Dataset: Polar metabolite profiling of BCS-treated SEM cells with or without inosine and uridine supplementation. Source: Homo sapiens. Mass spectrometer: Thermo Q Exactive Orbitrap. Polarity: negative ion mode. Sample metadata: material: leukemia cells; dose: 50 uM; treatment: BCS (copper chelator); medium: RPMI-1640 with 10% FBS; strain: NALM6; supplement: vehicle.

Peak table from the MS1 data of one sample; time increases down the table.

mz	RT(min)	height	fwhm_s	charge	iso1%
134.037	1.48	7.6e4	14	-	-
163.064	1.48	7.6e4	11	-	-
136.053	1.48	7.3e4	11	-	-
148.053	1.48	7.3e4	16	-	-
122.037	1.48	4.7e4	12	-	-
133.042	1.48	3.6e4	29	-	-
201.078	1.48	3.0e4	30	-	-
179.996	1.48	2.8e4	39	-	-
126.032	1.48	2.6e4	25	-	-
285.271	1.48	2.3e4	11	-	-
142.052	1.48	2.2e4	17	-	-
396.970	1.52	1.1e5	29	-	-
187.062	1.52	3.8e4	101	-	-
139.991	1.52	2.7e4	11	-	-
264.160	1.52	2.5e4	12	-	-
209.003	1.52	2.1e4	12	-	-
106.042	1.54	4.1e5	5	-	-
150.069	1.54	5.3e4	25	-	-
92.026	1.54	5.1e4	14	-	-
309.916	1.54	3.1e4	25	-	-
152.048	1.54	2.8e4	22	-	-
149.037	1.54	2.8e4	14	-	-
130.994	1.54	2.3e4	13	-	-
99.045	1.54	2.2e4	23	-	-
141.032	1.54	2.2e4	7	-	-
192.024	1.54	2.1e4	11	-	-
258.985	1.56	1.6e5	68	-	-
288.975	1.56	3.6e4	47	-	-
164.000	1.56	2.7e4	5	-	-
143.036	1.56	2.6e4	36	-	-
578.949	1.56	2.4e4	13	-	-
184.962	1.56	2.1e4	25	-	-
207.140	1.58	2.8e4	8	-	-
295.138	1.58	2.7e4	21	-	-
139.011	1.58	2.2e4	12	-	-
108.023	1.58	2.1e4	13	-	-
151.053	1.60	2.9e4	17	-	-
242.961	1.60	2.8e4	17	-	-
398.959	1.60	2.6e4	30	-	-
328.184	1.60	2.5e4	32	-	-
311.150	1.60	2.1e4	28	-	-
199.008	1.62	3.9e4	67	-	-
199.992	1.62	3.4e4	10	-	-
196.026	1.62	2.8e4	63	-	-
257.240	1.64	3.2e4	82	-	-
164.985	1.64	2.0e4	14	-	-
130.016	1.66	2.3e4	12	-	-
227.166	1.68	3.5e4	68	-	-
139.977	1.70	3.3e4	16	-	-
638.958	1.72	1.3e5	9	2	71
790.941	1.72	7.5e4	21	-	-
416.292	1.72	7.1e4	6	3	79
214.146	1.72	3.5e4	74	-	-
190.017	1.72	3.2e4	56	-	-
338.973	1.74	5.1e4	21	-	-
707.144	1.76	1.5e5	6	1	30
624.942	1.76	9.3e4	7	2	61
842.513	1.76	8.5e4	6	-	-
349.206	1.76	4.4e4	26	-	-
106.042	1.77	2.6e5	4	-	-
843.523	1.77	1.7e5	7	1	51
817.506	1.77	1.6e5	7	1	50
112.989	1.77	1.4e5	16	-	-
791.492	1.77	7.4e4	5	-	-
823.551	1.77	5.7e4	5	-	-
793.506	1.79	1.4e5	5	-	-
325.167	1.79	9.8e4	5	-	-
814.559	1.79	9.6e4	6	-	-
907.536	1.79	8.1e4	6	-	-
87.619	1.79	6.7e4	5	-	-
747.521	1.81	8.4e5	30	-	-
484.305	1.81	7.0e5	14	1	29
865.508	1.81	5.8e5	17	1	50
867.522	1.81	4.9e5	12	1	35
473.282	1.81	3.1e5	6	-	-
821.536	1.81	3.0e5	13	-	-
841.508	1.81	2.1e5	8	-	-
869.535	1.81	1.9e5	7	-	-
833.521	1.81	1.7e5	6	-	-
353.216	1.81	1.6e5	3	-	-
339.183	1.81	7.7e4	6	-	-
654.304	1.83	1.6e6	13	1	34
819.522	1.83	6.7e5	13	-	-
857.524	1.83	5.0e5	17	1	49
790.552	1.83	4.4e5	8	1	35
838.564	1.83	4.4e5	16	-	-
749.536	1.83	3.8e5	8	-	-
410.996	1.83	2.5e5	11	-	-
795.522	1.83	1.7e5	8	1	63
834.532	1.85	1.0e6	23	-	-
836.550	1.85	7.9e5	32	-	-
298.156	1.85	2.7e5	5	-	-
626.273	1.85	2.2e5	8	-	-
327.180	1.87	2.8e5	9	-	-
849.609	1.87	2.2e5	7	-	-
887.563	1.89	1.3e6	31	-	-
94.225	1.89	6.9e5	25	-	-
269.249	1.89	5.1e5	29	-	-
861.555	1.89	4.2e5	12	-	-
738.510	1.89	3.8e5	8	-	-
